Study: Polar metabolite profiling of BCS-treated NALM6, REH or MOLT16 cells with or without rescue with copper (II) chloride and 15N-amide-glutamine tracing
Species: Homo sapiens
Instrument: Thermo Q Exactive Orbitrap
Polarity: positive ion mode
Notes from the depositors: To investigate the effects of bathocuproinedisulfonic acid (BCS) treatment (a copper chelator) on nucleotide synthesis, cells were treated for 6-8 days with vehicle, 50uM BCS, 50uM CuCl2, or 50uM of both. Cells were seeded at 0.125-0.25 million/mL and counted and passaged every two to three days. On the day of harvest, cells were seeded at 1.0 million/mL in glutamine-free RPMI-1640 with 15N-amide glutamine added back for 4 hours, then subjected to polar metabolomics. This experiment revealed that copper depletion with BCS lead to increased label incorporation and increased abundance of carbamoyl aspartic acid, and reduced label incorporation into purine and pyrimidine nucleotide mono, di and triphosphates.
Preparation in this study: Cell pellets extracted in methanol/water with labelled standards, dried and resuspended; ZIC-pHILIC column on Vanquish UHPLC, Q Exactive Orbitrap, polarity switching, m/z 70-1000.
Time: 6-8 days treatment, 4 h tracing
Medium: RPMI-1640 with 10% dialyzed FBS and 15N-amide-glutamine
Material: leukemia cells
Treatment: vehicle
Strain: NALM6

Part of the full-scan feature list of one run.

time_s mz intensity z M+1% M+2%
567 157.080 6.7e4 - - -
567 411.103 5.6e4 - - -
569 250.091 6.3e5 - - -
569 347.070 5.4e5 - - -
569 375.039 5.0e5 - - -
569 206.066 4.4e5 - - -
569 537.042 3.8e5 - - -
569 178.071 3.5e5 - - -
569 743.087 3.5e5 1 22 -
569 393.102 3.3e5 - - -
569 551.074 3.0e5 1 37 -
569 567.050 2.5e5 - - -
569 231.061 2.1e5 - - -
569 301.052 2.1e5 - - -
569 221.076 1.9e5 - - -
569 213.048 1.9e5 - - -
569 324.091 1.6e5 - - -
569 185.056 1.6e5 - - -
569 345.041 1.6e5 - - -
569 316.064 1.6e5 - - -
569 164.056 1.5e5 - - -
569 196.082 1.4e5 - - -
569 340.086 1.3e5 - - -
569 234.060 1.1e5 - - -
569 134.045 1.1e5 - - -
569 275.087 1.0e5 - - -
569 304.064 1.0e5 - - -
569 289.054 9.4e4 - - -
569 127.039 9.4e4 - - -
569 347.057 8.8e4 - - -
569 187.024 8.3e4 - - -
569 319.062 7.3e4 - - -
569 459.072 7.0e4 - - -
570 285.068 1.1e5 - - -
570 138.066 6.6e4 - - -
570 154.098 6.0e4 - - -
572 508.110 6.8e5 - - -
572 355.067 3.6e5 - - -
572 99.079 3.1e5 - - -
572 252.107 1.9e5 - - -
573 368.089 4.9e5 - - -
573 98.983 4.3e5 - - -
575 117.102 1.6e5 - - -
576 130.046 5.6e5 - - -
576 516.152 4.1e5 - - -
578 85.028 4.8e5 - - -
578 238.045 2.9e5 - - -
578 80.049 1.9e5 - - -
578 122.071 1.8e5 - - -
578 199.144 1.7e5 - - -
578 89.055 1.7e5 - - -
578 353.094 1.1e5 - - -
579 550.207 6.2e5 - - -
579 222.029 6.2e5 - - -
579 136.064 6.1e5 - - -
579 166.026 5.5e5 - - -
579 400.146 5.4e5 - - -
579 110.057 5.3e5 - - -
579 71.073 4.2e5 - - -
579 446.067 3.9e5 - - -
579 118.079 2.9e5 - - -
579 173.201 2.5e5 - - -
579 139.123 2.1e5 - - -
579 263.048 2.1e5 - - -
579 353.106 1.9e5 - - -
579 421.109 1.8e5 - - -
579 252.087 1.7e5 - - -
579 75.031 1.6e5 - - -
579 86.095 1.6e5 - - -
579 130.059 1.5e5 - - -
579 124.039 1.3e5 - - -
579 71.072 1.3e5 - - -
579 313.142 1.2e5 - - -
581 399.127 6.2e5 - - -
581 154.990 2.9e5 - - -
581 198.052 2.4e5 - - -
581 140.011 2.1e5 - - -
581 166.063 1.8e5 - - -
581 395.159 1.8e5 - - -
581 172.061 1.8e5 - - -
582 242.126 6.4e5 - - -
582 99.055 4.6e5 - - -
582 85.040 4.5e5 - - -
582 114.066 4.2e5 - - -
582 96.044 2.1e5 - - -
582 161.082 2.1e5 - - -
582 209.077 1.7e5 - - -
582 148.012 1.5e5 - - -
582 100.039 1.5e5 - - -
584 140.082 5.4e5 - - -
584 125.082 5.2e5 - - -
584 126.066 2.3e5 - - -
585 298.095 1.8e5 - - -
585 120.102 8.3e4 - - -
586 402.140 4.9e5 - - -
586 113.071 3.7e5 - - -
586 110.071 3.0e5 - - -
586 115.087 2.9e5 - - -
586 151.097 2.5e5 - - -
586 127.087 2.4e5 - - -
586 136.087 2.3e5 - - -
586 154.098 2.2e5 - - -
586 179.064 2.1e5 - - -
586 126.055 1.7e5 - - -
586 164.067 1.7e5 - - -
586 85.041 1.6e5 - - -
586 143.082 1.6e5 - - -
586 129.102 1.5e5 - - -
586 159.076 1.5e5 - - -
586 139.098 1.4e5 - - -
586 163.098 1.4e5 - - -
586 300.089 1.4e5 - - -
586 149.070 1.4e5 - - -
586 117.066 1.4e5 - - -
586 87.055 1.3e5 - - -
586 113.964 1.2e5 - - -
586 132.102 1.1e5 - - -
586 284.032 1.1e5 - - -
586 150.067 1.0e5 - - -
586 175.090 9.1e4 - - -
586 75.100 7.5e4 - - -
586 361.182 7.2e4 - - -
586 123.100 6.8e4 - - -
588 150.065 6.8e5 - - -
588 368.080 3.2e5 - - -
588 345.104 2.5e5 - - -
588 123.040 2.3e5 - - -
588 184.141 2.2e5 - - -
588 340.026 2.0e5 - - -
588 290.240 1.5e5 - - -
588 174.076 1.2e5 - - -
588 146.165 9.3e4 - - -
589 238.092 8.6e4 - - -
589 176.055 7.2e4 - - -
591 710.113 7.1e5 1 28 17
591 179.093 6.9e5 - - -
591 116.034 5.7e5 - - -
591 125.084 5.5e5 - - -
591 196.119 4.8e5 - - -
591 157.061 1.3e5 - - -
591 135.042 1.3e5 - - -
591 92.046 1.2e5 - - -
591 155.082 1.2e5 - - -
591 230.990 1.1e5 - - -
591 228.990 9.2e4 - - -
591 340.086 5.3e4 - - -
592 74.024 3.2e5 - - -
592 691.133 3.2e5 - - -
592 376.025 2.6e5 - - -
592 154.050 1.3e5 - - -
592 721.502 1.3e5 - - -
592 837.140 1.3e5 - - -
592 76.459 1.2e5 - - -
592 658.159 1.2e5 - - -
592 270.053 8.4e4 - - -
592 570.128 7.5e4 - - -
592 270.102 6.9e4 - - -
592 309.078 6.6e4 - - -
592 716.153 6.4e4 - - -
592 232.042 6.1e4 - - -
592 139.988 5.9e4 - - -
594 760.577 5.7e4 - - -
595 310.112 1.8e5 - - -
595 494.094 1.4e5 - - -
595 336.139 1.2e5 - - -
595 160.133 7.2e4 - - -
595 199.984 6.9e4 - - -
595 155.011 5.8e4 - - -
597 306.074 6.8e5 1 12 -
597 437.091 3.3e5 - - -
597 584.144 2.0e5 - - -
597 158.165 1.2e5 - - -
597 277.054 1.1e5 - - -
597 354.101 9.0e4 - - -
597 196.060 8.4e4 - - -
597 177.033 8.3e4 - - -
597 563.120 7.0e4 - - -
597 196.017 6.9e4 - - -
598 321.091 3.0e5 - - -
598 478.099 2.6e5 - - -
598 454.118 2.5e5 - - -
598 398.080 2.4e5 - - -
598 261.071 1.9e5 - - -
598 543.026 1.9e5 - - -
598 322.088 1.5e5 - - -
598 497.077 1.4e5 - - -
598 378.067 9.5e4 - - -
598 147.092 7.0e4 - - -
598 979.152 6.9e4 - - -
600 459.071 3.8e5 1 20 -
600 321.044 1.8e5 - - -
600 195.003 1.5e5 - - -
600 170.118 6.1e4 - - -
603 368.080 3.1e5 - - -
603 151.098 1.5e5 - - -
603 394.077 1.5e5 - - -
603 350.087 1.1e5 - - -
603 177.087 8.2e4 - - -
603 172.141 7.8e4 - - -
603 262.091 7.4e4 - - -
603 256.093 7.4e4 - - -
603 215.016 6.7e4 - - -
603 181.109 5.8e4 - - -
603 138.103 5.3e4 - - -
604 99.055 6.5e5 - - -
604 125.082 5.9e5 - - -
604 100.063 5.8e5 - - -
604 85.040 4.2e5 - - -
604 155.093 4.2e5 - - -
604 119.086 4.2e5 - - -
604 149.082 4.0e5 - - -
604 114.066 2.8e5 - - -
604 126.066 2.4e5 - - -
604 220.119 2.3e5 - - -
604 123.079 1.9e5 - - -
604 120.044 1.8e5 - - -
604 168.011 1.6e5 - - -
604 433.330 1.3e5 - - -
604 166.097 1.3e5 - - -
604 139.098 1.3e5 - - -
604 165.114 1.0e5 - - -
604 139.050 9.5e4 - - -
604 193.109 9.1e4 - - -
604 237.163 8.1e4 - - -
604 162.055 7.9e4 - - -
604 128.107 7.8e4 - - -
604 175.098 7.4e4 - - -
604 126.103 7.3e4 - - -
604 164.082 6.9e4 - - -
604 128.082 5.3e4 - - -
606 478.083 1.6e5 - - -
606 602.155 1.4e5 - - -
606 200.184 1.0e5 - - -
606 128.143 1.0e5 - - -
606 448.047 8.9e4 - - -
606 97.028 8.9e4 - - -
606 187.024 8.5e4 - - -
606 301.052 7.9e4 - - -
606 135.102 6.3e4 - - -
606 143.034 5.9e4 - - -
606 193.008 5.7e4 - - -
607 316.054 3.7e5 - - -
607 212.043 3.6e5 - - -
607 631.064 2.7e5 - - -
607 321.052 2.0e5 - - -
607 630.067 1.6e5 - - -
607 72.044 1.6e5 - - -
607 280.101 1.4e5 - - -
607 384.092 1.2e5 - - -
607 142.050 1.2e5 - - -
607 774.144 9.4e4 - - -
607 128.071 8.5e4 - - -
607 338.036 7.0e4 - - -
607 393.101 6.9e4 - - -
607 773.146 6.2e4 - - -
607 174.998 5.5e4 - - -
607 159.157 5.5e4 - - -
609 167.068 2.0e5 - - -
609 632.062 1.9e5 - - -
609 626.109 1.4e5 - - -
609 320.107 1.2e5 - - -
609 405.008 1.1e5 - - -
609 625.111 1.1e5 - - -
609 181.061 5.2e4 - - -
612 166.085 5.6e4 - - -
613 139.052 3.8e5 - - -
613 267.005 1.0e5 - - -
613 260.052 9.1e4 - - -
613 627.107 8.2e4 - - -
615 99.055 4.4e5 - - -
615 114.066 2.8e5 - - -
615 87.055 1.5e5 - - -
615 93.021 6.0e4 - - -
616 617.145 1.1e5 - - -
616 168.066 9.6e4 - - -
616 406.004 9.3e4 - - -
617 132.077 6.2e5 - - -
617 153.077 5.6e5 - - -
617 112.087 4.6e5 - - -
617 97.076 4.4e5 - - -
617 147.077 4.2e5 - - -
617 73.076 3.1e5 - - -
617 148.067 2.2e5 - - -
617 86.060 1.6e5 - - -
617 117.066 1.4e5 - - -
617 80.049 9.8e4 - - -
617 75.055 9.4e4 - - -
617 189.087 8.9e4 - - -
617 125.076 7.1e4 - - -
617 115.050 6.8e4 - - -
619 131.118 6.1e5 - - -
619 205.083 6.1e5 - - -
619 187.073 3.2e5 - - -
619 166.079 2.4e5 - - -
619 98.984 2.0e5 - - -
619 184.084 1.9e5 - - -
619 277.114 1.7e5 - - -
619 166.065 1.7e5 - - -
619 113.023 1.4e5 - - -
619 352.099 1.2e5 - - -
619 166.082 1.1e5 - - -
619 254.086 1.0e5 - - -
619 145.063 1.0e5 - - -
619 148.069 9.7e4 - - -
619 289.065 6.9e4 - - -
619 274.091 5.8e4 - - -
619 305.989 5.6e4 - - -
620 228.071 5.8e5 - - -
620 128.034 4.4e5 - - -
620 255.064 2.8e5 - - -
620 427.086 2.7e5 - - -
620 360.112 2.2e5 - - -
620 132.029 2.0e5 - - -
620 757.082 1.9e5 - - -
620 211.045 1.3e5 - - -
620 255.008 9.5e4 - - -
620 263.075 8.1e4 - - -
620 409.075 7.9e4 - - -
620 412.088 6.9e4 - - -
620 231.060 6.6e4 - - -
620 449.012 6.3e4 - - -
620 169.977 5.8e4 - - -
620 169.108 5.3e4 - - -
622 230.065 6.7e5 - - -
622 157.013 4.1e5 - - -
622 433.038 3.5e5 - - -
622 129.018 1.9e5 - - -
622 175.024 1.7e5 - - -
622 216.050 1.3e5 - - -
622 193.034 1.0e5 - - -
622 249.000 7.6e4 - - -
622 378.101 7.4e4 - - -
623 407.041 7.0e5 - - -
623 184.066 5.7e5 - - -
623 350.070 5.5e5 1 18 -
623 146.045 5.0e5 - - -
623 156.029 4.8e5 - - -
623 276.070 4.7e5 - - -
623 260.075 4.2e5 - - -
623 451.049 4.0e5 - - -
623 164.056 3.8e5 - - -
623 410.071 3.7e5 - - -
623 206.066 3.7e5 - - -
623 213.048 3.6e5 - - -
623 324.091 3.3e5 - - -
623 445.097 3.1e5 - - -
623 215.016 2.8e5 - - -
623 291.081 2.8e5 - - -
623 242.065 2.7e5 - - -
623 235.092 2.7e5 - - -
623 365.067 2.7e5 - - -
623 338.118 2.5e5 - - -
623 385.059 2.5e5 - - -
623 248.076 2.5e5 - - -
623 532.115 2.5e5 - - -
623 215.066 2.4e5 - - -
623 234.060 2.3e5 - - -
623 462.053 2.2e5 - - -
623 368.080 2.2e5 - - -
623 363.053 2.1e5 - - -
623 266.086 2.1e5 - - -
623 358.096 1.9e5 - - -
623 290.086 1.8e5 - - -
623 289.054 1.8e5 - - -
623 141.018 1.8e5 - - -
623 258.060 1.7e5 - - -
623 425.052 1.7e5 - - -
623 334.075 1.6e5 - - -
623 235.056 1.5e5 - - -
623 351.101 1.5e5 - - -
623 329.060 1.4e5 - - -
623 420.097 1.4e5 - - -
623 155.045 1.4e5 - - -
623 143.035 1.3e5 - - -
623 196.061 1.3e5 - - -
623 444.042 1.3e5 - - -
623 335.096 1.2e5 - - -
623 217.082 1.2e5 - - -
623 185.056 1.2e5 - - -
623 190.071 1.2e5 - - -
623 305.096 1.2e5 - - -
623 173.056 1.2e5 - - -
623 305.049 1.1e5 - - -
623 144.029 1.1e5 - - -
623 139.040 1.1e5 - - -
623 386.091 1.1e5 - - -
623 473.031 1.0e5 - - -
623 245.076 1.0e5 - - -
623 188.056 1.0e5 - - -
623 126.019 9.6e4 - - -
623 189.054 9.5e4 - - -
623 272.075 8.8e4 - - -
623 245.065 8.7e4 - - -
623 254.066 8.5e4 - - -
623 286.054 8.5e4 - - -
623 167.045 8.4e4 - - -
623 234.108 8.4e4 - - -
623 415.028 8.2e4 - - -
623 450.052 8.2e4 - - -
623 759.076 8.1e4 - - -
